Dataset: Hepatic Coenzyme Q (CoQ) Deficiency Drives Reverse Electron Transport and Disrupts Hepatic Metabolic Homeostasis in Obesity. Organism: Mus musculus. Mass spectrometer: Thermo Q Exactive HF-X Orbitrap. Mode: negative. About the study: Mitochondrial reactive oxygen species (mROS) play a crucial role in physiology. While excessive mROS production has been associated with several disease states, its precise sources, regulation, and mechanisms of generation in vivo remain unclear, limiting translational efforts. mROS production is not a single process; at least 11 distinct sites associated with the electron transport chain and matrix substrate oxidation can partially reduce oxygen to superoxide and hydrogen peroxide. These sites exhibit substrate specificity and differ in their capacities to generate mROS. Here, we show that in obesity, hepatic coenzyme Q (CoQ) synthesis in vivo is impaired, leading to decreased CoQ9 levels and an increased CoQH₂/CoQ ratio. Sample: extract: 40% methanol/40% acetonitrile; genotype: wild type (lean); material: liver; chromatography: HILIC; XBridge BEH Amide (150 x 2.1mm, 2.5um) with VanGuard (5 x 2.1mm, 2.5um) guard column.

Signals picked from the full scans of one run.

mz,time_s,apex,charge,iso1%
314.894,429,6.3e4,-,-
144.976,429,3.2e4,-,-
145.014,429,2.8e4,-,-
301.907,429,1.8e4,-,-
155.947,429,1.6e4,-,-
402.888,429,1.3e4,-,-
154.948,430,1.3e5,-,-
196.994,430,7.9e4,-,-
232.925,430,4.5e4,-,-
304.918,430,2.7e4,-,-
175.953,430,2.2e4,-,-
198.954,430,2.2e4,-,-
253.057,431,6.2e4,-,-
182.922,433,2.5e4,-,-
189.088,433,1.7e4,-,-
291.131,435,1.0e5,-,-
125.036,435,9.9e4,-,-
649.216,435,5.9e4,-,-
84.046,435,2.9e4,-,-
475.147,435,2.4e4,-,-
817.268,435,2.3e4,-,-
203.021,435,2.2e4,-,-
98.025,435,2.0e4,-,-
314.111,435,1.9e4,-,-
229.026,435,1.8e4,-,-
99.009,435,1.4e4,-,-
303.051,436,1.1e5,1,10
382.985,436,1.0e5,1,14
395.116,436,8.3e4,-,-
101.072,436,8.3e4,-,-
243.030,436,8.2e4,-,-
503.146,436,6.0e4,-,-
107.025,436,4.6e4,-,-
109.041,436,4.6e4,-,-
389.099,436,4.6e4,-,-
214.049,436,4.5e4,-,-
153.933,436,4.2e4,-,-
563.167,436,3.5e4,-,-
329.087,436,3.4e4,-,-
400.996,436,3.0e4,-,-
353.053,436,2.5e4,-,-
557.150,436,2.3e4,-,-
471.102,436,2.0e4,-,-
643.198,436,1.9e4,-,-
525.128,436,1.9e4,-,-
671.197,436,1.8e4,-,-
155.932,436,1.8e4,-,-
173.082,436,1.8e4,-,-
243.039,436,1.6e4,-,-
324.018,436,1.6e4,-,-
115.921,436,1.6e4,-,-
411.081,436,1.5e4,-,-
497.129,436,1.5e4,-,-
351.069,436,1.4e4,-,-
585.149,436,1.4e4,-,-
205.833,438,8.4e4,-,-
357.077,438,7.9e4,-,-
325.014,438,3.3e4,1,30
207.830,438,3.0e4,-,-
206.984,438,2.6e4,-,-
144.631,438,2.4e4,-,-
145.495,438,2.2e4,-,-
439.080,438,2.0e4,-,-
135.929,438,2.0e4,-,-
182.940,438,1.6e4,-,-
309.068,439,7.2e4,-,-
321.023,439,4.4e4,-,-
417.098,439,3.6e4,-,-
363.102,439,3.0e4,-,-
145.126,439,3.0e4,-,-
308.099,439,2.8e4,-,-
99.045,439,2.5e4,-,-
487.178,439,2.3e4,-,-
365.026,439,2.3e4,-,-
329.078,439,2.2e4,-,-
407.036,439,2.0e4,-,-
261.003,439,2.0e4,-,-
144.984,439,1.6e4,-,-
351.060,439,1.6e4,-,-
334.778,439,1.6e4,-,-
399.001,439,1.4e4,-,-
319.027,440,1.5e5,-,-
145.031,440,7.1e4,-,-
380.990,440,6.7e4,-,-
85.030,440,6.2e4,-,-
207.036,440,5.5e4,-,-
71.014,440,5.3e4,-,-
230.040,440,5.0e4,-,-
181.917,440,4.8e4,-,-
331.050,440,3.6e4,-,-
361.074,440,3.5e4,-,-
477.119,440,2.0e4,-,-
330.131,440,1.9e4,-,-
391.071,440,1.8e4,-,-
246.956,440,1.8e4,-,-
320.027,440,1.5e4,-,-
413.053,440,1.5e4,-,-
499.101,440,1.4e4,-,-
270.850,440,1.4e4,-,-
271.888,441,1.5e5,-,-
194.906,441,1.1e5,-,-
273.008,441,1.1e5,-,-
203.835,441,9.6e4,-,-
78.966,441,8.0e4,-,-
289.039,441,7.9e4,-,-
201.020,441,4.3e4,-,-
385.054,441,4.0e4,-,-
273.886,441,3.6e4,-,-
312.898,441,3.4e4,-,-
397.069,441,3.0e4,-,-
232.925,441,2.9e4,-,-
283.023,441,2.8e4,-,-
380.847,441,2.5e4,-,-
118.897,441,2.0e4,-,-
388.987,441,1.8e4,-,-
395.004,441,1.8e4,-,-
135.971,441,1.7e4,-,-
378.972,441,1.5e4,-,-
254.927,441,1.3e4,-,-
236.759,443,1.6e5,-,-
158.993,443,1.4e5,-,-
114.921,443,1.2e5,-,-
204.971,443,1.1e5,-,-
179.919,443,9.7e4,-,-
229.044,443,7.6e4,-,-
149.109,443,5.0e4,-,-
313.001,443,4.9e4,-,-
355.011,443,4.5e4,-,-
270.943,443,4.4e4,-,-
325.033,443,4.3e4,-,-
188.940,443,4.1e4,-,-
198.990,443,4.0e4,-,-
251.839,443,3.6e4,-,-
228.932,443,3.3e4,-,-
201.855,443,2.9e4,-,-
265.075,443,2.6e4,-,-
348.994,443,2.5e4,-,-
203.854,443,2.5e4,-,-
265.021,443,2.5e4,-,-
371.043,443,2.5e4,-,-
178.980,443,2.4e4,-,-
135.093,443,2.3e4,-,-
417.322,443,2.0e4,-,-
192.052,443,1.8e4,-,-
346.929,443,1.8e4,-,-
85.008,443,1.7e4,-,-
228.065,443,1.7e4,-,-
142.999,443,1.5e4,-,-
132.896,443,1.5e4,-,-
276.714,443,1.5e4,-,-
198.954,443,1.5e4,-,-
220.945,443,1.4e4,-,-
195.906,443,1.4e4,-,-
430.997,443,1.4e4,-,-
288.982,443,1.4e4,-,-
226.802,443,1.4e4,-,-
99.972,444,1.1e5,-,-
100.969,444,7.1e4,-,-
181.940,444,5.9e4,-,-
142.979,444,2.1e4,-,-
157.873,445,5.1e4,-,-
424.147,445,1.9e4,-,-
189.077,445,1.7e4,-,-
143.046,445,1.6e4,-,-
155.874,446,1.4e5,-,-
242.960,446,1.4e5,-,-
145.051,446,9.6e4,-,-
244.958,446,7.0e4,-,-
339.058,446,5.0e4,-,-
659.268,446,2.9e4,-,-
159.066,446,2.7e4,-,-
214.971,446,2.7e4,-,-
484.168,446,2.7e4,-,-
268.975,446,2.6e4,-,-
133.077,446,2.5e4,-,-
350.978,446,2.4e4,-,-
173.093,446,2.3e4,-,-
175.061,446,1.5e4,-,-
338.774,446,1.5e4,-,-
446.043,446,1.4e4,-,-
187.061,446,1.4e4,-,-
225.796,448,1.5e5,-,-
428.109,448,1.2e5,-,-
400.099,448,8.6e4,-,-
338.099,448,8.3e4,-,-
474.106,448,8.2e4,-,-
575.199,448,6.6e4,-,-
597.181,448,6.6e4,-,-
513.198,448,5.9e4,-,-
147.020,448,5.5e4,-,-
226.049,448,5.2e4,-,-
279.025,448,5.1e4,-,-
340.078,448,4.9e4,-,-
121.004,448,4.7e4,-,-
219.004,448,4.7e4,-,-
832.303,448,4.2e4,-,-
168.043,448,4.2e4,-,-
657.202,448,4.1e4,-,-
267.025,448,3.6e4,-,-
182.922,448,3.6e4,-,-
207.004,448,3.4e4,-,-
414.085,448,3.2e4,-,-
257.043,448,3.2e4,-,-
302.101,448,3.0e4,-,-
352.084,448,2.9e4,-,-
681.164,448,2.8e4,-,-
159.869,448,2.8e4,-,-
317.002,448,2.5e4,-,-
315.912,448,2.1e4,-,-
679.185,448,1.9e4,-,-
302.161,448,1.9e4,-,-
122.033,448,1.8e4,-,-
496.088,448,1.5e4,-,-
185.022,448,1.4e4,-,-
78.959,449,1.2e5,-,-
152.996,449,1.1e5,-,-
595.201,449,3.8e4,-,-
195.101,449,3.6e4,-,-
227.794,449,3.3e4,-,-
141.048,449,3.2e4,-,-
659.181,449,2.8e4,-,-
157.871,449,2.6e4,-,-
140.987,449,2.4e4,-,-
480.123,449,2.0e4,-,-
96.970,449,1.9e4,-,-
243.077,449,1.8e4,-,-
195.151,449,1.6e4,-,-
315.808,449,1.6e4,-,-
504.084,449,1.5e4,-,-
201.934,450,1.3e5,-,-
187.109,450,1.2e5,-,-
361.138,450,1.0e5,-,-
87.045,450,8.7e4,-,-
274.992,450,7.1e4,-,-
203.932,450,4.7e4,-,-
195.002,450,3.5e4,-,-
256.981,450,3.3e4,-,-
420.102,450,2.9e4,-,-
159.030,450,2.8e4,-,-
422.081,450,2.6e4,-,-
195.102,450,2.4e4,-,-
212.835,450,2.1e4,-,-
254.989,450,2.0e4,-,-
216.924,450,1.9e4,-,-
200.893,450,1.8e4,-,-
194.901,450,1.6e4,-,-
464.117,450,1.4e4,-,-
245.114,451,9.0e4,-,-
74.025,451,8.5e4,-,-
72.009,451,6.3e4,-,-
180.924,451,6.3e4,-,-
293.176,451,3.6e4,-,-
298.031,451,2.8e4,-,-
444.063,451,2.6e4,-,-
224.804,451,2.2e4,-,-
147.093,451,2.2e4,-,-
333.059,451,1.9e4,-,-
322.076,451,1.8e4,-,-
205.929,451,1.8e4,-,-
243.975,451,1.8e4,-,-
126.017,451,1.7e4,-,-
195.200,451,1.6e4,-,-
262.025,451,1.4e4,-,-
204.971,453,1.5e5,-,-
261.986,453,2.7e4,-,-
103.957,454,1.3e5,-,-
144.028,454,7.8e4,-,-
278.001,454,6.7e4,-,-
241.907,454,5.5e4,-,-
207.015,454,5.2e4,-,-
267.072,454,5.0e4,-,-
228.997,454,2.6e4,-,-
157.012,454,2.2e4,-,-
322.877,454,1.9e4,-,-
273.008,454,1.9e4,-,-
281.992,454,1.7e4,-,-
85.008,454,1.5e4,-,-
180.935,454,1.4e4,-,-
186.039,456,1.6e5,1,5
296.937,456,1.5e5,-,-
318.885,456,1.4e5,1,20
294.942,456,1.3e5,-,-
239.911,456,1.2e5,-,-
156.943,456,1.2e5,-,-
237.916,456,1.1e5,-,-
270.942,456,1.0e5,-,-
177.949,456,1.0e5,-,-
316.889,456,9.1e4,1,23
188.940,456,7.5e4,-,-
260.952,456,7.5e4,-,-
200.986,456,6.5e4,-,-
298.933,456,5.6e4,-,-
258.918,456,5.4e4,-,-
235.920,456,4.8e4,-,-
260.914,456,4.5e4,-,-
188.018,456,4.4e4,-,-
189.013,456,4.4e4,-,-
312.898,456,4.2e4,-,-
298.879,456,3.6e4,-,-
317.922,456,3.4e4,-,-
208.021,456,3.4e4,-,-
256.922,456,3.4e4,-,-
175.953,456,3.0e4,-,-
296.883,456,2.7e4,-,-
161.057,456,2.7e4,-,-
301.907,456,2.4e4,-,-
297.937,456,2.3e4,-,-
182.989,456,2.2e4,-,-
231.982,456,2.2e4,-,-
376.907,456,2.1e4,-,-
300.874,456,2.1e4,-,-
258.957,456,2.0e4,-,-
313.985,456,1.6e4,-,-
315.893,456,1.6e4,-,-
204.913,456,1.6e4,-,-
319.918,456,1.5e4,-,-
159.887,456,1.5e4,-,-
159.993,456,1.5e4,-,-
224.948,456,1.4e4,-,-
386.921,457,2.3e4,-,-
220.945,457,2.0e4,-,-
260.071,457,2.0e4,-,-
392.938,457,1.7e4,-,-
174.962,457,1.6e4,-,-
239.945,457,1.5e4,-,-
228.932,459,6.6e4,-,-
352.946,459,3.4e4,-,-
162.960,460,8.5e4,-,-
286.974,460,6.6e4,-,-
310.935,460,5.4e4,-,-
376.856,460,3.9e4,1,31
368.977,460,2.3e4,-,-
294.887,460,2.1e4,-,-
380.848,460,2.0e4,-,-
428.932,460,2.0e4,-,-
295.941,460,1.8e4,-,-
334.896,460,1.7e4,-,-
345.016,460,1.6e4,-,-
434.949,460,1.6e4,-,-
232.925,461,7.1e4,-,-
314.894,461,6.0e4,-,-
202.072,461,5.0e4,-,-
328.984,461,3.4e4,-,-
346.929,461,3.4e4,-,-
181.917,461,2.7e4,-,-
374.860,461,2.4e4,-,-
292.892,461,1.5e4,-,-
254.927,461,1.3e4,-,-
383.114,463,1.2e5,1,16
128.035,463,8.0e4,-,-
292.042,463,1.4e4,-,-
214.105,464,3.4e4,-,-
556.165,465,8.6e4,-,-
78.959,465,7.0e4,-,-
473.068,465,5.8e4,-,-
312.017,465,5.6e4,-,-
469.983,465,4.9e4,-,-
341.995,465,4.4e4,-,-
430.061,465,4.1e4,-,-
358.026,465,3.6e4,-,-
400.037,465,3.2e4,-,-
311.947,465,3.1e4,-,-
495.050,465,2.8e4,-,-
276.023,465,2.5e4,-,-
555.072,465,2.2e4,-,-
416.002,465,1.9e4,-,-
270.006,465,1.8e4,-,-
476.023,465,1.7e4,-,-
312.026,465,1.4e4,-,-
267.091,465,1.3e4,-,-
378.055,467,9.9e4,-,-
430.073,467,9.7e4,1,13
408.091,467,9.1e4,-,-
388.014,467,8.5e4,-,-
140.012,467,6.6e4,-,-
372.038,467,5.8e4,-,-
376.136,467,5.8e4,-,-
215.046,467,4.9e4,-,-
152.996,467,4.7e4,-,-
533.090,467,4.4e4,-,-
688.125,467,3.3e4,-,-
392.005,467,3.1e4,-,-
394.020,467,3.1e4,-,-
423.998,467,2.0e4,-,-
112.986,467,1.9e4,-,-
313.945,467,1.6e4,-,-
114.936,467,1.5e4,-,-
117.042,468,5.3e4,-,-
354.057,468,2.6e4,-,-
376.039,468,2.2e4,-,-
116.973,468,2.2e4,-,-
454.041,468,1.7e4,-,-
275.039,470,1.6e5,1,7
214.918,470,1.5e5,-,-
175.025,470,1.3e5,-,-
372.953,470,6.8e4,-,-
101.025,470,6.0e4,-,-
409.060,470,5.3e4,-,-
144.067,470,5.1e4,-,-
71.014,470,4.3e4,-,-
